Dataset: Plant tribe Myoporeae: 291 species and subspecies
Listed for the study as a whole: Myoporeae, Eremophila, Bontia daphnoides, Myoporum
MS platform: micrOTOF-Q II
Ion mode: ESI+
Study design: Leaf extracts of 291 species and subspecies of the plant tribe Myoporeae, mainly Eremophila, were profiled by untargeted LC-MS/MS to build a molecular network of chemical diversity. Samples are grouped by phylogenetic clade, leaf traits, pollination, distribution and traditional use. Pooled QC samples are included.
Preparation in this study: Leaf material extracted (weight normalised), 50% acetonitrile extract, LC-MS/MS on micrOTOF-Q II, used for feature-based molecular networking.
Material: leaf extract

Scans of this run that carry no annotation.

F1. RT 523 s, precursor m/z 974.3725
m/z,norm. int.
123.0816,8
133.0644,100
134.0686,10
151.0761,94
152.0773,15
169.0832,16
313.1258,22
317.1376,21
331.1372,35
332.1347,10
479.1915,64
480.2040,15
496.2148,51
497.2040,13

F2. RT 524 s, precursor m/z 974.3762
m/z,norm. int.
133.0644,100
134.0693,7
151.0758,77
169.0839,12
299.1219,5
313.1269,30
314.1246,4
317.1376,19
331.1414,18
332.1331,4
479.1879,62
480.1928,17
496.2166,32
497.2202,11

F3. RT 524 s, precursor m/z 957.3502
m/z,norm. int.
133.0645,93
134.0691,10
149.0583,4
151.0753,100
152.0807,8
169.0861,10
295.1189,4
311.1130,4
313.1272,23
314.1261,7
317.1353,14
331.1335,11
479.1878,8
611.2177,3

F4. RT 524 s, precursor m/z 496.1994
m/z,norm. int.
105.0693,15
123.0802,20
124.0817,3
133.0658,31
149.0611,10
151.0752,100
152.0782,4
169.0860,7
313.1264,3

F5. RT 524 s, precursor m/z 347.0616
m/z,norm. int.
105.0689,10
194.0791,9
286.0494,9
289.0300,32
297.0403,40
303.1062,9
313.0617,9
314.0406,85
315.0483,13
317.0393,25
318.0425,8
331.0432,94
332.0485,100
333.0505,28

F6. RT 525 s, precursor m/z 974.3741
m/z,norm. int.
133.0656,86
134.0681,11
149.0661,4
151.0752,100
152.0787,14
169.0886,13
313.1298,21
317.1363,28
331.1442,25
332.1426,5
479.1928,63
480.1976,18
496.2189,35
497.2220,12

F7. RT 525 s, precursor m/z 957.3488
m/z,norm. int.
123.0811,3
133.0642,90
134.0715,6
149.0578,5
151.0752,100
152.0783,7
169.0844,10
311.1173,8
313.1252,25
314.1220,3
317.1449,9
331.1401,19
479.1876,11
480.1798,5

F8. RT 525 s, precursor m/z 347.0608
m/z,norm. int.
286.0489,12
289.0351,34
289.0865,9
290.0294,7
297.0396,37
298.0311,7
314.0405,64
315.0474,22
317.0320,31
317.0782,8
318.0396,7
331.0466,69
332.0488,100
333.0545,21

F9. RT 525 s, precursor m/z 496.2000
m/z,norm. int.
81.0687,4
105.0686,20
123.0817,25
133.0657,44
134.0687,7
149.0555,4
151.0748,100
152.0860,7
169.0861,5
295.1074,5

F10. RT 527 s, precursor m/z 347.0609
m/z,norm. int.
286.0481,12
289.0352,29
290.0353,4
297.0386,29
298.0429,7
313.0432,4
314.0417,74
315.0467,18
316.0612,4
317.0289,29
318.0268,4
331.0428,73
332.0525,100
333.0543,14

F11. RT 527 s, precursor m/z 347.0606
m/z,norm. int.
286.0476,5
289.0329,34
290.0335,5
297.0368,31
298.0380,8
302.0524,4
313.0298,5
314.0415,65
315.0449,20
317.0284,36
318.0271,6
331.0447,78
332.0504,100
333.0560,25

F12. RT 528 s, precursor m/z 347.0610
m/z,norm. int.
286.0439,8
289.0339,32
297.0376,24
298.0441,5
313.0404,4
314.0419,72
315.0437,16
316.0471,4
317.0241,34
318.0738,4
331.0458,78
332.0511,100
333.0539,15
333.1126,4

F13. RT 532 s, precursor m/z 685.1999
m/z,norm. int.
107.0626,6
131.0483,6
153.0946,6
177.0563,100
178.0573,9
181.0503,11
217.1299,5
275.2519,5
339.1082,33
339.1919,8
340.0956,5
341.1038,7
619.5587,6

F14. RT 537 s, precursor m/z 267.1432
m/z,norm. int.
81.0680,11
85.0291,13
95.0858,12
105.0674,12
113.0224,32
121.1009,100
122.1024,9
133.1041,8
137.0604,9
137.1316,15
171.0778,10
195.1183,13
213.1346,9
231.1369,11

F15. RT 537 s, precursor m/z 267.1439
m/z,norm. int.
81.0671,12
85.0282,10
93.0696,7
95.0852,12
105.0690,10
113.0241,47
121.1015,100
122.1036,9
123.0424,11
137.1306,18
171.0763,11
195.1165,9
213.1261,12
231.1405,6

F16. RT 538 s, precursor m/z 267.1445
m/z,norm. int.
79.0513,8
81.0690,15
85.0317,12
95.0857,13
105.0692,12
111.0424,8
113.0234,47
121.1006,100
122.1052,11
123.0448,8
137.1316,13
195.1189,11
213.1299,12
231.1359,9

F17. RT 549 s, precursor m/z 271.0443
m/z,norm. int.
93.0694,23
95.1032,23
105.0760,26
107.0886,30
119.0468,49
121.1014,34
143.1040,31
153.0185,100

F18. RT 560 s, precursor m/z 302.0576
m/z,norm. int.
91.0545,3
168.0021,6
286.0470,100
287.0505,20
288.0529,6

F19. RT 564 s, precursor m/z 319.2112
m/z,norm. int.
71.0482,37
91.0539,24
105.0711,80
107.0859,23
127.1120,30
131.0850,51
133.1005,42
143.0848,38
145.0998,67
157.1001,27
171.1148,25
185.1271,27
187.1491,100
255.2144,23

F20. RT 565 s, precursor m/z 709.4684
m/z,norm. int.
127.1132,5
255.2114,16
256.2108,4
273.2198,54
274.2227,10
299.2020,3
301.2161,100
302.2190,24
317.2143,5
319.2251,87
320.2292,20
337.2399,3

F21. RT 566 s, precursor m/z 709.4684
m/z,norm. int.
127.1125,4
145.0991,3
255.2094,13
256.2132,3
273.2189,59
274.2231,15
301.2151,100
302.2193,16
317.2103,3
319.2260,80
320.2307,19
337.2350,4

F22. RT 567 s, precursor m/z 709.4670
m/z,norm. int.
127.1097,4
131.0838,3
145.0985,4
255.2087,14
273.2197,56
274.2229,10
301.2146,100
302.2185,26
319.2255,83
320.2276,24
337.2380,5

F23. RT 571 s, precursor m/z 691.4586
m/z,norm. int.
109.1002,5
255.2104,19
256.2107,5
257.2166,6
259.1767,5
273.2174,41
274.2229,9
301.2135,100
302.2193,21
319.2227,81
320.2300,13
320.2844,6
337.2382,7
338.3229,5

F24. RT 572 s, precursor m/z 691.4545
m/z,norm. int.
255.2098,11
255.2630,5
273.2190,42
274.2255,8
285.1767,4
301.2148,100
302.2196,21
303.1910,5
319.2289,64
320.2271,16
321.2112,5
337.1826,5
337.2361,11
607.5441,4

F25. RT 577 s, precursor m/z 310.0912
m/z,norm. int.
69.0666,3
103.0553,13
121.0616,3
131.0492,100
132.0512,10
149.0468,3
161.1930,3
162.0543,9
180.0611,5

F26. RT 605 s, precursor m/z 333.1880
m/z,norm. int.
273.0363,24
274.0382,15
281.0452,19
282.0501,10
297.0377,14
298.0457,65
299.0513,39
300.0529,9
301.0362,28
302.0355,16
315.0485,39
316.0556,77
317.0615,36
331.0813,100

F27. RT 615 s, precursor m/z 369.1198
m/z,norm. int.
109.1060,5
131.0881,4
135.0442,100
136.0456,5
143.0819,5
149.0394,6
151.0744,13
165.0544,13
173.1016,5
186.1398,4
189.0862,4
203.0991,4
243.1804,4
339.1270,11

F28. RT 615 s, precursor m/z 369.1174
m/z,norm. int.
135.0443,100
136.0489,8
145.1043,4
151.0740,19
165.0547,19
189.0887,11
199.1484,4
203.1034,4
219.1074,4
251.1474,4
297.1886,4
299.2043,9
339.1186,12
340.1247,6

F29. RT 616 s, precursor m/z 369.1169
m/z,norm. int.
135.0431,100
136.0456,5
145.0613,3
146.1118,3
151.0751,13
165.0555,13
173.0640,3
189.0894,5
217.0890,4
245.1536,4
251.1312,4
339.1250,11

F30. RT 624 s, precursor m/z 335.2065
m/z,norm. int.
81.0704,23
91.0531,16
93.0700,100
95.0840,19
107.0850,26
109.1004,16
121.0989,38
133.1030,39
145.1016,19
149.0951,24
151.1109,20
159.1192,20
215.1418,14
299.1996,18

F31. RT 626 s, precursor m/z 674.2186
m/z,norm. int.
95.0490,3
131.0506,20
149.0587,11
163.0394,100
164.0418,10
181.0470,11
293.0880,6
311.0879,27
312.0923,5
329.0937,5
354.2014,3

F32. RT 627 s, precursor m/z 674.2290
m/z,norm. int.
131.0501,24
132.0587,4
135.0493,3
149.0597,10
163.0396,100
164.0446,14
165.0954,4
181.0454,12
293.0899,8
311.0881,24
312.0955,4
620.1979,3

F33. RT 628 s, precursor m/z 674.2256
m/z,norm. int.
131.0491,20
149.0672,8
163.0389,100
164.0419,12
181.0503,8
293.0807,7
311.0909,16
312.0938,5

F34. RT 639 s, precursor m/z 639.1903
m/z,norm. int.
103.0570,9
131.0496,100
132.0556,10
149.0621,12
150.0546,7
163.0389,23
181.0510,18
255.2033,7
275.0868,18
293.0969,36
294.1023,10
301.2122,26
329.1005,12
432.8916,6

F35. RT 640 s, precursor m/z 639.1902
m/z,norm. int.
103.0610,11
131.0492,100
132.0518,13
149.0579,28
153.1160,7
163.0366,17
181.0454,14
181.0734,11
275.0912,33
285.2309,7
293.0977,14
301.2078,8
311.1051,8
329.0872,7

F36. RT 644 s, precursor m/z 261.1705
m/z,norm. int.
81.0708,59
91.0566,23
93.0696,30
95.0872,33
105.0714,32
107.0843,29
119.0850,21
121.0998,34
131.0860,25
133.1001,34
145.1011,32
159.1150,36
215.1788,100
216.1820,23

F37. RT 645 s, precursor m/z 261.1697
m/z,norm. int.
81.0693,48
93.0686,25
95.0869,28
105.0689,33
107.0850,25
119.0865,29
121.1010,29
131.0874,21
133.1004,30
145.1007,37
159.1170,35
173.1315,18
215.1790,100
216.1843,19

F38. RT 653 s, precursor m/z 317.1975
m/z,norm. int.
93.0696,10
105.0682,12
107.0847,12
121.1031,8
131.0845,9
133.0983,12
254.0548,54
255.0585,42
282.0508,84
283.0546,64
284.0560,14
300.0638,48
301.0673,40
315.0858,100

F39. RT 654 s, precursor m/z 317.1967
m/z,norm. int.
81.0682,16
93.0706,20
95.0919,10
107.0835,9
119.0851,18
121.1000,10
131.0832,10
254.0546,56
255.0610,24
282.0525,100
283.0508,57
300.0632,33
301.0680,29
315.0853,74

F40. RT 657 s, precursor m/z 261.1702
m/z,norm. int.
81.0697,44
95.0858,35
105.0706,31
107.0851,30
119.0850,24
121.1007,40
133.1015,36
135.1151,17
145.1004,36
147.1185,19
159.1157,32
173.1324,17
215.1786,100
216.1815,23

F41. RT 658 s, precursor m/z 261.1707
m/z,norm. int.
81.0699,40
93.0699,25
95.0853,33
105.0694,29
107.0855,25
119.0846,21
121.1000,25
131.0851,19
133.1003,23
145.1006,33
147.1165,19
159.1169,35
173.1320,17
215.1798,100

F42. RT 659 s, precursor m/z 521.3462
m/z,norm. int.
81.0685,29
95.0849,19
107.0836,18
121.1023,15
133.1003,20
145.1013,15
159.1162,25
215.1800,100
216.1817,16
457.3462,16
475.3563,24
485.3276,17
486.3409,16
503.3518,19

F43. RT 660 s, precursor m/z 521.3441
m/z,norm. int.
107.0849,19
121.0999,25
145.1054,28
147.1175,18
149.1352,17
185.1275,16
215.1805,100
216.1829,19
243.1717,23
457.3471,28
475.3491,39
485.3401,38
486.3354,18
503.3470,26

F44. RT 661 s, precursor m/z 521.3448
m/z,norm. int.
81.0731,20
93.0698,17
107.0829,27
109.1018,21
121.1017,23
147.1152,20
149.1290,22
159.1161,23
215.1799,100
216.1805,20
457.3463,19
475.3509,27
485.3388,32
503.3584,19

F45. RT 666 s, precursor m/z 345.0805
m/z,norm. int.
95.0935,11
149.0582,28
186.0878,14
284.0638,32
284.1123,25
298.0364,11
312.0620,56
312.2131,10
313.0619,11
313.1129,14
315.0428,13
330.0764,100
331.0724,16

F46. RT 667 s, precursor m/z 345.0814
m/z,norm. int.
58.0364,7
95.0917,7
131.0436,7
139.1090,7
284.0672,57
285.0713,9
312.0629,92
313.0665,28
314.0755,8
330.0702,100
330.1924,11
331.0814,24

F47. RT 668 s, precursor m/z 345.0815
m/z,norm. int.
107.0818,4
135.0511,4
149.0527,5
284.0658,36
285.0642,7
300.0595,5
312.0615,91
312.1772,5
313.0642,16
314.0874,4
315.0570,4
330.0728,100
330.1772,4
331.0788,16

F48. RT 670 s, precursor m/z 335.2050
m/z,norm. int.
93.0698,45
95.0850,11
107.0854,23
119.0874,12
121.1012,11
133.1027,10
159.1157,15
161.1318,36
207.1360,9
213.1259,100
214.1305,28
225.1238,9
227.1391,14
299.1970,16

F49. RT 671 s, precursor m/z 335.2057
m/z,norm. int.
81.0705,13
91.0524,11
93.0691,28
95.0856,14
107.0843,29
121.1015,26
147.1142,11
161.1298,41
185.1303,14
187.1444,13
213.1276,100
214.1289,20
227.1456,14
299.1970,10

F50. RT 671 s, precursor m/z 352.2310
m/z,norm. int.
93.0712,25
107.0861,15
149.1311,10
159.1112,13
161.1310,49
162.1325,10
179.1441,14
187.1443,16
213.1261,100
214.1277,21
271.2012,10
289.2180,14
299.1964,41
300.2065,15

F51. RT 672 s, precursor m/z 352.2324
m/z,norm. int.
93.0688,21
105.0753,7
119.0844,13
161.1312,31
162.1313,7
179.1416,9
187.1472,7
213.1266,100
214.1312,21
227.1435,15
253.1916,11
281.1890,10
289.2144,19
299.1980,40

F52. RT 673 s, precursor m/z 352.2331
m/z,norm. int.
93.0707,15
107.0841,15
121.1043,9
135.0410,9
161.1314,39
207.1362,11
213.1271,100
214.1305,22
227.1431,14
271.2044,10
289.2184,17
289.2582,9
299.2003,55
300.1990,14

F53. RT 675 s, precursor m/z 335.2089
m/z,norm. int.
93.0687,64
95.0855,22
105.0714,23
107.0839,48
109.0620,17
109.1023,20
131.0846,26
133.0996,16
143.0883,16
159.1213,15
161.1329,68
213.1272,100
214.1323,24
227.1449,16

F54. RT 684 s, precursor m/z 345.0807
m/z,norm. int.
95.0842,12
131.0511,9
285.0658,9
287.0570,28
295.0596,20
311.0539,20
312.0570,100
312.1514,9
313.0696,20
315.0460,34
329.0620,28
329.1165,19
330.0749,63
331.0818,10

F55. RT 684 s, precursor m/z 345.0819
m/z,norm. int.
269.0466,16
284.0667,17
285.0688,9
287.0560,27
295.0603,23
296.0651,7
300.0575,15
311.0578,30
312.0624,100
313.0610,20
315.0500,18
329.0625,56
330.0733,80
331.0777,21

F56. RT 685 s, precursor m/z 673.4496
m/z,norm. int.
163.1103,4
203.1365,3
283.2095,7
301.2165,20
302.2214,6
319.2258,100
320.2312,23
321.3946,3

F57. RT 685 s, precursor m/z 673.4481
m/z,norm. int.
163.1110,3
301.2168,23
302.2145,3
319.2259,100
320.2258,19

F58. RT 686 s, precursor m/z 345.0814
m/z,norm. int.
121.0271,4
269.0439,11
284.0664,16
287.0532,35
288.0564,4
295.0612,20
300.0555,6
311.0552,28
312.0623,100
313.0681,15
315.0464,20
329.0638,51
330.0710,58
331.0759,13

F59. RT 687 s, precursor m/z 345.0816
m/z,norm. int.
121.0270,4
269.0436,10
284.0681,16
287.0535,34
288.0561,5
295.0583,21
296.0641,4
311.0551,26
312.0617,100
313.0645,18
315.0475,17
329.0655,59
330.0724,74
331.0743,13

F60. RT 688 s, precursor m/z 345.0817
m/z,norm. int.
269.0434,11
284.0669,18
287.0551,29
295.0586,20
296.0626,4
300.0590,4
301.0633,4
311.0550,29
312.0619,100
313.0666,18
315.0501,13
329.0656,55
330.0722,61
331.0769,10
